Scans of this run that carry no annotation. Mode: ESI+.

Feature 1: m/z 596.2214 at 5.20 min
596.223 (100);
519.136 (83);
281.050 (79);
503.106 (41);
355.069 (26);
415.038 (19);
371.103 (15);
341.018 (12);
326.965 (9);
147.065 (8);
266.998 (6);
223.063 (5);
207.032 (4);
221.086 (3)

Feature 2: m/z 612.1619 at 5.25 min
281.051 (100);
355.069 (68);
612.162 (59);
297.082 (48);
595.136 (21);
223.063 (20);
207.032 (12);
299.061 (7);
373.079 (6);
266.999 (5);
371.102 (4);
265.020 (3)

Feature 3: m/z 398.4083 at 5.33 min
59.063 (100);
398.410 (77);
340.357 (59);
381.366 (17);
88.114 (13);
353.369 (7);
102.130 (6);
156.036 (6);
174.044 (5);
285.175 (4);
311.169 (4);
173.044 (3);
380.271 (3);
212.243 (3)

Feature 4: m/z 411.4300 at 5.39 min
411.436 (100);
88.114 (53);
327.290 (25);
394.296 (23);
150.028 (19);
351.099 (14);
351.200 (14);
59.065 (13);
352.360 (11);
152.031 (11);
307.044 (9);
263.057 (7);
223.133 (6);
310.180 (6)

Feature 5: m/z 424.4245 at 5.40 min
239.149 (100);
424.425 (58);
59.063 (50);
407.332 (40);
133.088 (21);
89.061 (12);
88.114 (10);
325.286 (9);
177.115 (5);
364.046 (5);
407.244 (5);
59.089 (3);
57.071 (3);
151.100 (3)

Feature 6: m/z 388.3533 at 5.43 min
388.352 (100);
371.319 (52);
129.056 (23);
371.233 (13);
147.065 (12);
328.078 (11);
241.182 (8);
88.114 (7);
259.190 (7);
111.045 (6);
296.320 (5);
177.112 (4);
327.085 (4);
102.131 (4)

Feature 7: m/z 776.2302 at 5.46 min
776.231 (100);
371.101 (44);
355.070 (44);
445.120 (25);
429.089 (24);
281.051 (21);
341.017 (19);
741.194 (17);
503.106 (16);
266.999 (8);
223.063 (7);
297.083 (6);
519.138 (6);
415.037 (3)

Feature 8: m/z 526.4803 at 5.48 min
526.482 (100);
100.114 (54);
413.266 (16);
509.401 (13);
491.358 (12);
327.209 (9);
508.423 (8);
133.086 (7);
239.085 (5);
235.113 (4);
466.330 (4);
193.080 (4);
102.133 (4);
221.083 (3)

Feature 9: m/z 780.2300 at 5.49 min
780.227 (100);
745.189 (18);
373.099 (16);
357.068 (16);
447.118 (8);
431.086 (8);
374.099 (7);
372.102 (7);
356.071 (7);
283.049 (7);
358.068 (7);
343.015 (6);
371.102 (6);
355.070 (6)

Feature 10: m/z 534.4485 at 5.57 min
534.449 (100);
88.113 (48);
439.128 (10);
144.116 (10);
397.040 (6);
517.225 (6);
363.165 (5);
474.281 (5);
102.127 (5);
350.130 (4);
517.418 (3);
69.036 (3);
517.253 (3);
143.158 (2)

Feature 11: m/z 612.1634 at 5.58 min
612.160 (100);
355.067 (38);
281.049 (33);
595.133 (14);
297.082 (10);
223.063 (10);
505.085 (10);
267.000 (8);
207.034 (7);
487.057 (4);
371.099 (4);
489.053 (4);
326.979 (4);
357.060 (4)

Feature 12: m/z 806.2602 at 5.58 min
806.257 (100);
415.269 (7);
721.478 (5);
743.455 (4);
281.056 (4);
88.110 (3);
474.999 (2);
413.260 (2);
177.124 (2)

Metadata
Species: Rattus norvegicus
Method: RP LC-QTOF
Material: lipid standards
Title: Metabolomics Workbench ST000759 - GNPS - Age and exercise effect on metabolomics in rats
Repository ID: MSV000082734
